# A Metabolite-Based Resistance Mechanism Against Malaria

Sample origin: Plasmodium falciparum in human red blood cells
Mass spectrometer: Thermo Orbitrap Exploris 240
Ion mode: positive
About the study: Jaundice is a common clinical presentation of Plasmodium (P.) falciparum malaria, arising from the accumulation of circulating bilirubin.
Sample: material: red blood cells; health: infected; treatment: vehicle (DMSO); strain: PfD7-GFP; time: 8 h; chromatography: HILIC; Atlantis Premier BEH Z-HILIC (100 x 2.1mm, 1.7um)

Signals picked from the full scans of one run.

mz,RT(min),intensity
758.2010,14.92,1.1e5
795.6834,14.92,9.2e4
795.1032,14.92,8.4e4
779.3351,14.92,7.7e4
896.2271,14.92,7.7e4
813.1105,14.94,2.1e5
759.7020,14.94,1.3e5
887.4669,14.94,1.3e5
892.3513,14.94,9.5e4
759.0482,14.94,9.4e4
838.4954,14.95,1.0e5
754.8986,14.95,9.6e4
839.3860,14.95,7.4e4
798.9975,14.97,2.7e5
840.6096,14.97,2.3e5
797.5802,14.97,2.1e5
794.9994,14.97,1.3e5
839.4979,14.97,1.2e5
759.1503,14.97,1.2e5
893.6417,14.97,1.2e5
813.0050,14.97,1.1e5
132.1016,14.98,3.8e5
759.4517,14.98,3.5e5
893.3526,14.98,2.9e5
395.1225,14.98,1.7e5
891.7625,14.98,1.6e5
894.2890,14.98,1.5e5
798.5250,14.98,1.4e5
858.2822,14.98,1.4e5
797.7358,14.98,1.3e5
887.9384,14.98,1.3e5
888.4666,14.98,1.2e5
894.4083,14.98,1.1e5
97.0757,14.98,7.4e4
250.1772,14.98,7.0e4
850.1681,15.00,2.1e5
842.9433,15.00,1.8e5
846.6072,15.00,1.6e5
802.4186,15.00,1.4e5
887.6449,15.00,1.3e5
894.4667,15.00,1.1e5
794.5237,15.00,1.0e5
887.1733,15.00,9.6e4
893.5288,15.00,8.5e4
843.6665,15.01,3.8e5
891.8805,15.01,2.8e5
890.3521,15.01,2.7e5
797.6840,15.01,2.2e5
837.2751,15.01,1.9e5
839.6096,15.01,1.7e5
839.7766,15.01,1.6e5
779.6997,15.01,1.5e5
813.3202,15.01,1.5e5
858.5045,15.01,1.4e5
800.2612,15.01,1.3e5
890.1754,15.01,1.2e5
892.6451,15.01,1.2e5
210.1096,15.01,1.0e5
887.0551,15.01,9.7e4
798.8943,15.01,9.2e4
759.3015,15.03,3.4e5
759.5014,15.03,2.4e5
838.2192,15.03,2.0e5
813.2667,15.03,1.6e5
756.3506,15.03,1.4e5
857.1673,15.03,1.3e5
896.2893,15.03,1.1e5
839.3305,15.03,9.9e4
882.4633,15.03,8.8e4
845.2738,15.03,6.9e4
798.2103,15.05,2.3e5
850.5584,15.05,1.5e5
839.1648,15.05,1.1e5
858.4489,15.06,1.3e5
798.6306,15.06,1.1e5
887.1162,15.06,9.4e4
849.7165,15.06,9.0e4
892.8791,15.08,1.9e5
797.8414,15.08,1.7e5
795.9992,15.08,1.6e5
688.6384,15.08,1.2e5
839.2788,15.08,8.9e4
858.1697,15.09,1.6e5
891.4099,15.09,1.4e5
887.9377,15.09,1.3e5
802.5237,15.09,9.6e4
842.8324,15.11,1.9e5
805.6876,15.11,1.7e5
839.4417,15.11,1.7e5
858.2246,15.11,1.1e5
801.3126,15.11,1.0e5
723.3826,15.11,9.2e4
798.9979,15.12,2.4e5
837.2200,15.12,1.7e5
802.4708,15.12,1.5e5
795.4204,15.12,1.4e5
798.5267,15.12,1.4e5
840.8313,15.12,1.3e5
838.3866,15.12,1.3e5
759.1521,15.12,1.3e5
889.0563,15.12,1.2e5
755.2480,15.12,1.1e5
848.4984,15.12,9.7e4
887.8222,15.12,9.6e4
347.2283,15.12,9.4e4
760.0969,15.12,8.1e4
757.0013,15.14,2.5e5
850.3359,15.14,2.2e5
794.8927,15.14,2.1e5
838.1643,15.14,2.0e5
756.5508,15.14,2.0e5
794.2080,15.14,1.6e5
799.6323,15.14,1.4e5
839.8322,15.14,1.3e5
757.7021,15.14,1.2e5
893.5855,15.14,1.2e5
885.3499,15.14,8.5e4
891.9400,15.15,2.3e5
891.5271,15.15,2.2e5
894.3495,15.15,1.8e5
794.1566,15.15,1.7e5
840.8885,15.15,1.7e5
887.2899,15.15,1.7e5
843.1088,15.15,1.5e5
888.9432,15.15,1.4e5
795.1040,15.15,1.4e5
758.5506,15.15,1.4e5
842.9989,15.15,1.4e5
798.0002,15.15,1.3e5
844.0529,15.15,1.2e5
61.0395,15.15,8.0e4
98.9679,15.15,7.4e4
765.4541,15.15,7.3e4
805.5825,15.17,2.2e5
797.6832,15.17,2.0e5
843.1644,15.17,1.8e5
796.6836,15.17,1.6e5
887.4680,15.17,1.4e5
888.4101,15.17,1.3e5
890.2924,15.17,1.2e5
890.1739,15.17,1.2e5
838.4973,15.17,1.2e5
756.4499,15.17,1.2e5
858.4487,15.17,1.2e5
779.8816,15.17,9.6e4
840.5546,15.18,4.1e5
850.5038,15.18,1.9e5
799.8916,15.18,1.9e5
802.1530,15.18,1.8e5
756.4998,15.18,1.8e5
885.4065,15.18,1.5e5
801.2588,15.18,1.3e5
839.8868,15.18,1.1e5
889.3496,15.18,1.0e5
760.1970,15.18,8.9e4
805.6353,15.20,1.9e5
837.4427,15.20,1.4e5
795.1569,15.20,1.0e5
840.1101,15.21,2.1e5
759.1501,15.21,1.1e5
779.7910,15.21,1.1e5
836.4414,15.21,9.3e4
795.3147,15.21,8.2e4
802.2610,15.23,2.4e5
858.2817,15.23,1.9e5
892.8206,15.23,1.9e5
793.2076,15.23,1.6e5
794.4198,15.23,1.2e5
319.0717,15.24,2.4e5
888.8793,15.24,1.4e5
795.6307,15.24,1.3e5
839.3323,15.24,1.1e5
895.4057,15.24,9.4e4
772.4047,15.24,8.7e4
837.0529,15.24,7.4e4
158.9610,15.24,6.8e4
143.9586,15.24,6.5e4
797.6316,15.26,2.6e5
795.0508,15.26,2.5e5
888.4677,15.26,1.4e5
885.6333,15.26,1.3e5
802.3125,15.28,1.9e5
797.6852,15.28,1.8e5
723.4306,15.28,1.8e5
896.3478,15.28,1.6e5
723.3349,15.28,1.4e5
847.1069,15.28,1.3e5
793.8925,15.28,1.1e5
850.2241,15.29,1.7e5
723.1913,15.29,1.2e5
293.1891,15.31,2.1e5
887.1731,15.31,1.4e5
723.3826,15.31,1.4e5
892.3511,15.31,1.3e5
585.3708,15.31,1.1e5
584.0878,15.32,5.3e5
813.1619,15.32,2.6e5
890.0569,15.32,2.3e5
794.5778,15.32,2.1e5
858.1146,15.32,1.8e5
892.2339,15.32,1.8e5
795.6839,15.32,1.5e5
422.0353,15.32,1.5e5
850.1122,15.32,1.4e5
795.4718,15.32,1.1e5
405.0087,15.34,3.3e5
185.9830,15.34,2.7e5
794.9468,15.34,2.4e5
846.9976,15.34,1.9e5
839.6096,15.34,1.8e5
589.0432,15.34,1.5e5
845.8288,15.34,1.1e5
896.9976,15.34,9.8e4
838.2751,15.35,2.4e5
759.7997,15.35,1.2e5
849.9385,15.35,1.0e5
839.9428,15.35,1.0e5
723.2873,15.37,2.2e5
800.2599,15.37,2.1e5
836.9964,15.37,1.7e5
837.2754,15.37,1.5e5
896.9385,15.37,1.4e5
759.9976,15.37,1.4e5
795.5811,15.37,1.0e5
721.3829,15.38,4.1e5
721.5257,15.38,2.7e5
796.4739,15.38,2.6e5
841.8339,15.38,2.5e5
721.4781,15.38,2.3e5
887.9962,15.38,2.3e5
799.9438,15.38,1.9e5
846.0514,15.38,1.7e5
891.4105,15.38,1.7e5
758.4501,15.38,1.7e5
756.4003,15.38,1.6e5
795.0527,15.38,1.6e5
891.4678,15.38,1.5e5
813.1096,15.38,1.1e5
858.5047,15.38,1.0e5
841.9438,15.40,2.5e5
798.3685,15.40,2.1e5
839.6666,15.40,2.0e5
794.6297,15.40,1.9e5
837.3849,15.40,1.6e5
893.4700,15.40,1.5e5
754.4979,15.40,1.5e5
759.6517,15.40,1.3e5
798.5788,15.40,1.3e5
796.6316,15.40,1.2e5
758.2995,15.40,1.2e5
759.5013,15.41,4.0e5
798.3155,15.41,2.8e5
888.7628,15.41,1.7e5
805.5294,15.41,1.6e5
796.5260,15.41,1.6e5
798.8418,15.41,1.5e5
849.2153,15.41,1.4e5
755.1502,15.41,1.3e5
839.8321,15.41,1.3e5
894.0546,15.43,2.7e5
843.2759,15.43,2.4e5
894.3486,15.43,2.3e5
894.4080,15.43,2.1e5
756.5996,15.43,2.0e5
889.0577,15.43,1.7e5
857.0671,15.43,1.5e5
813.3202,15.43,1.5e5
894.5821,15.43,1.4e5
836.4975,15.43,1.3e5
886.5258,15.43,1.1e5
98.9613,15.43,7.4e4
837.8856,15.44,2.0e5
887.9396,15.44,1.5e5
723.2397,15.46,2.1e5
844.8848,15.46,1.8e5
888.9389,15.46,1.7e5
798.9455,15.46,1.7e5
844.9425,15.46,1.6e5
887.1108,15.46,1.5e5
793.0490,15.46,1.5e5
837.5003,15.46,1.4e5
795.9480,15.46,1.4e5
802.5761,15.46,1.2e5
887.8786,15.46,1.1e5
757.7020,15.47,2.3e5
885.5236,15.47,1.5e5
799.7864,15.47,1.3e5
850.0512,15.47,1.2e5
836.9420,15.47,1.0e5
858.3933,15.49,2.8e5
797.8419,15.49,2.6e5
892.9391,15.49,2.4e5
723.3825,15.49,2.1e5
756.9500,15.49,2.0e5
846.6067,15.49,1.8e5
888.3503,15.49,1.6e5
756.7000,15.49,1.5e5
892.4100,15.49,1.4e5
794.3665,15.49,1.1e5
845.1623,15.49,8.8e4
858.6154,15.49,8.7e4
839.4421,15.51,2.0e5
890.1170,15.51,1.9e5
896.9961,15.51,1.7e5
847.0528,15.51,1.7e5
755.1993,15.51,1.4e5
838.4980,15.51,1.4e5
894.5250,15.51,1.4e5
88.5504,15.51,9.8e4
847.9396,15.51,9.1e4
125.9860,15.52,3.6e5
892.0562,15.52,2.7e5
839.5538,15.52,2.3e5
837.4409,15.52,2.0e5
840.7757,15.52,1.7e5
805.4235,15.52,1.5e5
895.4663,15.52,1.5e5
849.3843,15.52,1.5e5
795.5776,15.52,1.4e5
796.5781,15.52,1.4e5
98.9875,15.52,1.1e5
90.0911,15.52,8.0e4
858.3374,15.54,2.5e5
858.2261,15.54,2.5e5
896.7604,15.54,2.3e5
721.0485,15.54,1.9e5
842.8323,15.54,1.7e5
835.7731,15.54,1.6e5
839.8871,15.54,1.6e5
892.4669,15.54,1.2e5
847.1602,15.54,1.1e5
896.5251,15.55,3.5e5
837.1628,15.55,2.3e5
800.4179,15.55,1.9e5
793.8929,15.55,1.8e5
802.6288,15.55,1.2e5
795.0515,15.55,1.2e5
151.0962,15.55,1.0e5
850.5595,15.57,2.1e5
796.6848,15.57,1.7e5
805.6354,15.57,1.7e5
721.5733,15.57,1.3e5
757.9991,15.57,1.3e5
802.8385,15.57,1.2e5
287.0803,15.57,7.5e4
798.1576,15.58,2.7e5
839.1090,15.58,2.7e5
794.1556,15.58,2.3e5
813.2673,15.58,2.1e5
839.2760,15.58,2.0e5
762.3982,15.58,1.7e5
896.9377,15.58,1.3e5
899.6993,15.58,9.2e4
893.8187,15.60,3.0e5
794.9471,15.60,2.2e5
798.6297,15.60,2.1e5
793.3676,15.60,1.7e5
885.4650,15.60,1.6e5
805.8455,15.60,1.5e5
760.2991,15.60,1.4e5
758.2007,15.60,1.1e5
842.2219,15.61,4.5e5
893.4707,15.61,2.3e5
800.2086,15.61,2.0e5
842.9999,15.61,1.9e5
805.5293,15.61,1.6e5
798.8416,15.61,1.3e5
886.5273,15.61,1.3e5
757.9511,15.61,1.2e5
760.0970,15.61,1.2e5
794.3144,15.61,1.2e5
892.6451,15.61,1.2e5
798.4215,15.63,2.4e5
642.3921,15.63,2.0e5
887.4069,15.63,1.7e5
796.6326,15.63,1.6e5
848.9395,15.63,1.4e5
798.7882,15.63,1.3e5
846.3847,15.63,1.2e5
886.1138,15.63,1.1e5
838.4406,15.63,1.1e5
98.9744,15.63,1.1e5
838.7200,15.64,4.2e5
795.9995,15.64,2.5e5
844.1629,15.64,2.5e5
298.1867,15.64,2.2e5
758.3999,15.64,2.0e5
887.9383,15.64,1.9e5
885.5767,15.64,1.7e5
838.5528,15.64,1.6e5
887.4677,15.66,2.2e5
795.8927,15.66,1.9e5
837.0526,15.66,1.6e5
858.4488,15.66,1.5e5
760.2482,15.66,1.4e5
798.6829,15.66,1.3e5
839.9412,15.66,1.1e5
90.0911,15.66,8.6e4
896.6426,15.67,3.2e5
839.8330,15.67,2.7e5
